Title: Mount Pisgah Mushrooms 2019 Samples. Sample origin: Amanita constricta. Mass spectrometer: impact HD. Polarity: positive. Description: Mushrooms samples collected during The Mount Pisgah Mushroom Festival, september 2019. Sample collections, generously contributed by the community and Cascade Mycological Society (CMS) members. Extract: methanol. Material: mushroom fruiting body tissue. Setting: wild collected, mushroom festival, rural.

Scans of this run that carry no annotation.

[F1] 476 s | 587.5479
**above 60% of base peak** 587.546
**below 5%** 104.079, 121.075, 123.054, 176.048, 205.052, 249.070, 263.110, 323.141, 329.196, 474.308, 570.480, 584.277, 585.306, 585.415, 585.462, 585.525

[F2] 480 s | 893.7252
**above 60% of base peak** 893.727
**25-60%** 891.707
**5-25%** 319.216, 890.697
**below 5%** 137.108, 173.109, 261.206, 301.200, 320.217, 575.497, 597.494, 598.493, 613.481, 614.486, 625.506, 635.452, 637.484, 638.489, 717.449, 724.502, 739.443, 889.685

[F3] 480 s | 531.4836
**above 60% of base peak** 531.483
**5-25%** 529.416
**below 5%** 105.043, 123.016, 137.070, 207.078, 223.116, 255.111, 277.164, 325.115, 365.099, 473.277, 475.337, 528.460, 529.340

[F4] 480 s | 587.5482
**above 60% of base peak** 587.549
**5-25%** 277.163
**below 5%** 123.016, 162.031, 176.043, 184.961, 197.055, 282.267, 291.144, 348.240, 365.096, 425.199, 511.218, 585.230, 585.484, 585.523

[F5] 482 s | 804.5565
**above 60% of base peak** 146.959, 621.486, 745.480, 804.556
**25-60%** 599.507, 622.489, 746.485, 801.585
**5-25%** 86.065, 132.077, 575.501, 600.509, 601.518, 623.500, 624.496, 625.511, 747.488, 749.520, 765.445, 802.587, 802.681
**below 5%** 461.197

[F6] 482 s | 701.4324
**above 60% of base peak** 645.370
**25-60%** 646.372
**5-25%** 601.517, 699.525, 699.571
**below 5%** 141.039, 176.047, 181.063, 233.098, 329.137, 337.149, 439.199, 446.295, 578.509, 602.518, 638.467, 639.503, 647.380, 698.492, 698.551, 698.635, 699.449

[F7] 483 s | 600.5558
**above 60% of base peak** 282.266
**25-60%** 264.255, 300.279, 582.544
**5-25%** 121.074, 179.011, 195.078, 197.060, 209.061, 247.227, 252.254, 265.240, 266.247, 270.269, 283.271, 301.281, 546.520, 564.537, 565.542, 583.551, 597.318
**below 5%** 191.016

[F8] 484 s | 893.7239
**above 60% of base peak** 893.723
**25-60%** 891.708
**5-25%** 319.213, 637.482, 832.630, 890.707
**below 5%** 320.227, 575.497, 576.497, 597.486, 603.533, 611.449, 613.471, 614.486, 638.475, 717.455, 775.517, 806.618, 807.609, 833.633, 889.695, 891.479

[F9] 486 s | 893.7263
**above 60% of base peak** 893.724
**25-60%** 891.711
**5-25%** 319.212, 613.477, 637.482, 832.627, 833.637
**below 5%** 106.045, 176.044, 233.102, 597.483, 639.480, 717.464, 723.517, 763.437, 764.429, 805.565, 806.615, 807.605, 834.631, 889.687, 890.705

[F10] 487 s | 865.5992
**above 60% of base peak** 865.598
**5-25%** 146.958, 243.047, 274.065, 325.126, 467.230, 491.273, 493.254, 621.485, 697.460, 745.481, 746.484, 765.507, 804.555, 805.554, 806.611, 807.621, 808.613, 833.565, 847.585, 848.582, 863.588

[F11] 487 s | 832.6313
**above 60% of base peak** 832.630
**5-25%** 393.159
**below 5%** 132.077, 135.091, 151.087, 184.051, 243.047, 276.253, 437.193, 651.539, 692.621, 717.453, 739.426, 795.506, 796.511, 816.585, 829.426, 829.588, 829.650, 829.729, 830.596, 830.726

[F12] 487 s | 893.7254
**above 60% of base peak** 893.726
**5-25%** 319.212, 613.482, 637.475, 890.695, 891.705
**below 5%** 237.091, 317.196, 575.507, 576.503, 597.484, 599.494, 611.457, 614.488, 638.492, 717.422, 739.464, 745.495, 763.426, 832.627, 833.625, 834.647

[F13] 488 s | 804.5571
**above 60% of base peak** 146.958, 621.486, 745.478, 801.581, 804.557
**25-60%** 599.506, 622.493, 746.486, 802.591
**5-25%** 86.065, 132.075, 263.230, 465.238, 600.506, 623.492, 625.518, 747.489, 749.536, 765.446, 766.453, 801.447
**below 5%** 524.308

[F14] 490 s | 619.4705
**above 60% of base peak** 619.471
**5-25%** 477.988, 540.006, 560.502, 616.585
**below 5%** 123.055, 164.059, 181.063, 393.960, 415.964, 431.189, 455.978, 475.988, 558.012, 561.496, 616.361, 616.504, 617.350, 617.405, 617.442, 617.508, 617.586

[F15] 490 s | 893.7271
**above 60% of base peak** 893.729
**5-25%** 319.212, 891.711
**below 5%** 123.019, 137.110, 208.871, 226.938, 273.952, 320.220, 437.238, 575.491, 597.488, 611.454, 613.490, 614.496, 637.479, 638.483, 639.491, 717.442, 739.429, 808.593, 890.704

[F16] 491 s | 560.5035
**above 60% of base peak** 560.505
**5-25%** 251.110, 558.493
**below 5%** 88.083, 177.104, 310.296, 311.156, 558.429

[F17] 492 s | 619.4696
**above 60% of base peak** 619.470
**5-25%** 540.000
**below 5%** 123.052, 209.058, 235.118, 269.914, 289.935, 331.942, 333.946, 391.963, 393.961, 405.216, 413.981, 455.985, 457.976, 475.991, 477.984, 558.016, 616.526, 616.577, 617.507, 617.584

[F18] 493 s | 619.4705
**above 60% of base peak** 619.470
**5-25%** 540.004
**below 5%** 105.042, 123.089, 237.093, 289.926, 331.938, 351.950, 352.019, 395.956, 413.972, 415.966, 455.972, 475.967, 477.993, 541.020, 558.018, 616.481, 616.595, 617.435, 617.476, 617.519

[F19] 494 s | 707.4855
**above 60% of base peak** 639.497
**25-60%** 640.500
**5-25%** 641.504
**below 5%** 88.082, 90.026, 90.947, 96.892, 123.016, 237.096, 325.200, 439.210, 495.262, 551.324, 607.387, 608.394, 639.384, 663.453, 664.464, 704.586

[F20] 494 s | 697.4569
**above 60% of base peak** 639.498
**25-60%** 575.502, 597.483, 640.500
**5-25%** 80.917, 82.913, 120.940, 576.508, 598.489, 641.504, 695.464
**below 5%** 81.040, 104.078, 123.093, 175.127, 211.082, 265.094, 279.147, 395.194, 439.214, 577.506, 599.496

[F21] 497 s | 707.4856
**above 60% of base peak** 639.495
**25-60%** 640.499
**5-25%** 90.024, 495.264, 551.328, 641.500
**below 5%** 90.945, 123.019, 141.041, 169.067, 337.258, 446.341, 552.326, 607.392, 608.389, 642.500, 663.456, 664.464, 686.546, 704.554, 705.462, 705.553

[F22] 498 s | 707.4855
**above 60% of base peak** 639.495
**25-60%** 640.500
**5-25%** 551.325, 641.501
**below 5%** 90.025, 90.945, 325.204, 337.267, 359.249, 437.195, 439.198, 495.261, 496.267, 552.330, 607.393, 608.392, 663.457, 664.466, 704.560, 705.398, 705.440, 705.539

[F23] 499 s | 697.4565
**above 60% of base peak** 639.496
**25-60%** 80.916, 640.502
**5-25%** 82.913, 120.940, 575.506, 576.511, 597.482, 598.491, 641.499, 695.469
**below 5%** 151.123, 263.221, 313.265, 337.264, 359.243, 412.315, 423.269, 439.218, 599.487, 694.538, 695.372

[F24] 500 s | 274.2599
**above 60% of base peak** 274.260
**5-25%** 88.046, 106.059, 230.227, 256.247
**below 5%** 100.050, 107.058, 134.076, 212.218, 230.120, 254.229

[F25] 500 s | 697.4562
**above 60% of base peak** 639.496
**25-60%** 80.916, 640.504
**5-25%** 82.913, 118.060, 120.940, 575.507, 576.510, 597.487, 598.496, 599.493, 641.499, 695.468
**below 5%** 81.038, 95.055, 359.251, 433.233, 577.508, 694.451, 694.553, 695.314, 695.625

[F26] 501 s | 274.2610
**above 60% of base peak** 274.260
**5-25%** 70.031, 88.046, 102.063, 106.058, 230.121, 256.248, 257.251
**below 5%** 107.058, 117.043, 191.067, 230.227, 233.115, 254.234

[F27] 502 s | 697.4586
**above 60% of base peak** 639.496
**25-60%** 640.500
**5-25%** 80.915, 82.913, 337.264, 575.500, 576.511, 597.482, 598.491, 641.494, 695.466
**below 5%** 95.055, 120.940, 132.076, 133.079, 181.063, 310.298, 359.250, 413.321, 599.496, 601.512, 695.535

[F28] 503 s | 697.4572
**above 60% of base peak** 639.496
**25-60%** 80.916, 575.500, 597.484, 640.502
**5-25%** 82.913, 120.938, 576.508, 598.494, 599.496, 641.502, 695.472, 695.552
**below 5%** 239.225, 255.108, 337.270, 359.247, 412.308, 433.222, 695.328, 695.410, 697.448

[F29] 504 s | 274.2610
**above 60% of base peak** 274.260
**5-25%** 88.044, 106.057, 230.123, 230.229, 256.248
**below 5%** 91.022, 105.042, 205.051, 212.216, 254.227, 257.252, 272.229

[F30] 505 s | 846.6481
**above 60% of base peak** 846.648
**below 5%** 146.961, 162.029, 226.933, 231.956, 319.219, 469.216, 542.313, 575.519, 586.518, 639.496, 640.521, 689.555, 717.455, 739.427, 789.503, 817.581, 843.541, 843.597, 843.673, 844.559, 844.602

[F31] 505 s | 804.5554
**above 60% of base peak** 146.958, 621.486, 801.587, 802.591, 804.557
**25-60%** 622.491, 639.497, 745.483, 746.487
**5-25%** 86.066, 147.961, 164.971, 263.224, 465.242, 599.501, 600.511, 623.502, 625.515, 640.505, 747.492, 763.429, 801.472

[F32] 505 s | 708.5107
**above 60% of base peak** 495.265, 551.325, 607.390, 663.457
**25-60%** 552.334, 608.394, 639.495, 664.457
**5-25%** 439.197, 496.268, 553.335, 609.395, 640.502, 665.457
**below 5%** 337.270, 381.181, 440.190, 497.273, 562.513, 705.553, 706.445, 706.606

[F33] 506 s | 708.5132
**above 60% of base peak** 495.264, 551.327, 607.392, 663.457
**25-60%** 496.267, 552.329, 608.394, 664.457
**5-25%** 439.198, 497.266, 553.336, 609.395, 639.496, 665.457
**below 5%** 437.189, 440.207, 640.506, 641.503, 705.530, 705.568, 705.600, 708.509

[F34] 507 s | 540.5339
**above 60% of base peak** 256.248, 284.282, 522.521
**25-60%** 266.271, 285.285, 523.526
**5-25%** 254.274, 257.251, 267.270, 282.267, 283.270, 302.294, 311.288, 504.516, 540.537
**below 5%** 109.070, 123.014, 184.961, 286.294, 351.172, 505.516, 537.327

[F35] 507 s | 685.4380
**above 60% of base peak** 685.438
**below 5%** 685.572

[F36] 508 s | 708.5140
**above 60% of base peak** 495.263, 551.328, 607.391, 663.455
**25-60%** 496.266, 552.331, 608.395, 664.458
**5-25%** 439.197, 553.334, 609.395, 639.497, 665.464
**below 5%** 383.136, 440.199, 446.336, 497.273, 547.468, 640.498, 666.465, 705.419, 708.510

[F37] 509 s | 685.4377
**above 60% of base peak** 685.437

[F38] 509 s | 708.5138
**above 60% of base peak** 495.263, 551.327, 607.392, 663.454
**25-60%** 496.266, 552.329, 608.396, 664.458
**5-25%** 439.198, 497.270, 553.331, 609.397, 665.458
**below 5%** 383.131, 440.199, 554.336, 607.281, 639.498, 666.469, 705.572, 708.508

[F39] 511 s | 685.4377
**above 60% of base peak** 685.437

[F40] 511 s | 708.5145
**above 60% of base peak** 495.263, 551.328, 607.391, 663.454
**25-60%** 552.331, 608.395, 664.458
**5-25%** 439.200, 496.266, 553.335, 609.397, 665.463
**below 5%** 383.133, 440.203, 497.273, 610.401, 639.495, 666.464, 708.512

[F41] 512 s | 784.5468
**above 60% of base peak** 184.053
**25-60%** 105.042, 122.070, 124.061
**5-25%** 123.069, 495.264, 551.328, 552.333, 607.392, 608.396, 663.454, 664.455, 782.572
**below 5%** 106.045, 122.038, 124.974, 125.061, 185.056, 496.264, 553.337, 609.399, 665.459

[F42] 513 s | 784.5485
**above 60% of base peak** 184.053
**25-60%** 122.070, 124.060
**5-25%** 105.041, 185.055, 495.262, 551.326, 607.390, 608.399, 663.455, 782.578
**below 5%** 86.065, 106.045, 123.066, 125.062, 186.057, 439.199, 496.267, 552.330, 664.457, 665.458, 739.424

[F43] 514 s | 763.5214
**above 60% of base peak** 101.042
**25-60%** 104.078
**5-25%** 86.030, 102.045, 104.042, 120.938, 163.986, 184.055, 498.374, 551.324, 575.508, 602.518, 603.534, 607.398, 760.613, 761.596, 763.532
**below 5%** 97.047, 437.189, 495.269, 760.439, 761.486

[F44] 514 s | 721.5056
**above 60% of base peak** 685.437
**5-25%** 120.940, 364.275, 456.324, 495.262, 551.327, 552.333, 599.506, 601.514, 607.392, 621.484, 622.487, 623.496, 625.517, 663.451, 686.439, 718.449, 719.458
**below 5%** 496.262, 600.503, 608.392, 664.457

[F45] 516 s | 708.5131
**above 60% of base peak** 495.263, 551.328, 607.390, 663.454
**25-60%** 496.269, 552.327, 608.395, 664.456
**5-25%** 439.198, 440.200, 497.268, 553.330, 665.465, 705.484, 705.571
**below 5%** 120.940, 176.048, 317.203, 437.184, 609.401, 639.496, 706.526

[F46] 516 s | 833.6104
**above 60% of base peak** 833.610
**5-25%** 759.571, 801.580, 802.589, 803.587, 831.580
**below 5%** 140.046, 181.059, 231.050, 243.046, 257.060, 273.064, 393.183, 615.491, 760.573, 773.594, 795.495, 797.381, 804.619, 829.707, 831.494, 831.683

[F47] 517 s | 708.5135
**above 60% of base peak** 495.261, 551.324, 607.390, 663.453
**25-60%** 496.268, 552.330, 608.393, 664.453
**5-25%** 176.045, 439.201, 553.330, 609.395, 639.502, 665.459, 705.410, 705.496, 705.558, 706.572
**below 5%** 437.180, 440.203, 705.361, 705.452

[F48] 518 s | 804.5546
**above 60% of base peak** 146.958, 621.484, 745.481, 801.583, 804.553
**25-60%** 599.511, 622.488, 746.481, 802.586
**5-25%** 86.065, 164.968, 242.036, 263.221, 465.237, 575.511, 600.511, 615.502, 621.416, 625.516, 747.496, 749.501, 765.446

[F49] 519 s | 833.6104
**above 60% of base peak** 833.608
**5-25%** 243.045, 759.569, 801.586, 802.585, 803.594
**below 5%** 176.044, 184.053, 184.959, 242.039, 242.924, 257.067, 599.503, 615.493, 760.590, 773.589, 774.595, 795.493, 804.592, 815.595, 830.619, 831.672

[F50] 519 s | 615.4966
**above 60% of base peak** 615.494
**5-25%** 613.520, 613.553
**below 5%** 123.013, 181.065, 267.019, 325.148, 341.199, 363.170, 559.505, 612.544, 613.401

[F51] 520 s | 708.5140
**above 60% of base peak** 495.264, 551.328, 607.392, 663.455
**25-60%** 552.328, 608.391, 664.462
**5-25%** 177.072, 437.185, 439.199, 440.204, 496.268, 553.336, 641.516, 642.514, 643.517, 645.543, 665.467, 705.568, 706.142, 706.556, 708.507

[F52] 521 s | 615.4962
**above 60% of base peak** 615.495
**below 5%** 123.015, 162.032, 179.045, 239.113, 253.122, 437.183, 559.523, 613.294, 613.347, 613.555

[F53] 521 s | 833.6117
**above 60% of base peak** 833.612
**5-25%** 801.578, 802.591, 803.592
**below 5%** 176.046, 200.953, 243.047, 257.066, 270.074, 276.259, 599.495, 615.513, 759.574, 760.576, 761.577, 773.586, 774.590, 775.593, 804.598, 815.628, 830.656, 831.649

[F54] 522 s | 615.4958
**above 60% of base peak** 615.495
**below 5%** 121.038, 123.013, 162.027, 181.060, 209.064, 223.153, 239.107, 282.271, 299.293, 559.523, 613.302, 613.411, 613.465, 613.569

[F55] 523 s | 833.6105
**above 60% of base peak** 833.609
**5-25%** 759.567, 801.583, 802.584, 803.586
**below 5%** 176.045, 216.904, 239.106, 242.038, 243.046, 244.037, 270.073, 325.132, 615.500, 616.490, 760.582, 773.583, 774.602, 804.590, 830.636, 831.502, 831.673

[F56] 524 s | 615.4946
**above 60% of base peak** 615.495
**below 5%** 123.016, 123.053, 137.030, 165.065, 245.211, 282.268, 299.296, 359.247, 537.534, 559.510, 612.363, 613.378, 613.555

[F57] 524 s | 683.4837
**above 60% of base peak** 615.496
**25-60%** 616.500
**5-25%** 617.505
**below 5%** 90.946, 282.265, 301.208, 325.203, 439.191, 495.268, 496.270, 551.330, 552.323, 607.377, 608.393, 615.589, 616.409, 618.514, 664.459, 680.592, 681.473

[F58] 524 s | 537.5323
**above 60% of base peak** 282.266
**5-25%** 281.282, 283.270, 299.293
**below 5%** 123.015, 254.231, 256.247, 284.271, 300.297, 310.299, 535.287, 537.535

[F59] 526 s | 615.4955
**above 60% of base peak** 615.495
**5-25%** 282.266, 299.292, 613.551
**below 5%** 209.067, 249.091, 281.276, 306.299, 337.271, 559.521, 571.473, 613.440

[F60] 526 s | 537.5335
**above 60% of base peak** 282.266
**25-60%** 299.295
**5-25%** 281.279, 283.269, 300.298
**below 5%** 105.044, 137.031, 165.029, 223.076, 235.115, 253.036, 256.253, 262.239, 267.105, 284.281, 293.121, 311.280, 411.226, 499.270, 535.242, 535.325, 537.534

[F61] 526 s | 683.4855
**above 60% of base peak** 615.494
**25-60%** 616.498
**5-25%** 495.263, 551.329, 552.322, 607.389, 617.502, 680.447, 681.279, 681.466, 681.503
**below 5%** 122.073, 191.085, 311.177, 314.267, 319.139, 337.264, 559.519, 618.506, 663.440, 681.414

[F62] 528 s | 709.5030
**above 60% of base peak** 641.512
**25-60%** 495.265, 551.328, 607.389, 642.515, 663.452
**5-25%** 118.059, 439.204, 496.271, 552.330, 608.390, 643.520, 664.456, 665.472
**below 5%** 440.202, 497.277, 553.332, 706.484, 706.821, 707.360, 707.437, 707.503

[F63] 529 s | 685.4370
**above 60% of base peak** 615.495, 685.437
**25-60%** 616.498
**5-25%** 617.500
**below 5%** 90.947, 123.017, 137.032, 237.093, 282.269, 283.275, 309.155, 313.261, 337.262, 477.281, 618.504, 665.475, 666.629, 682.457, 683.380, 683.452, 683.541, 683.620
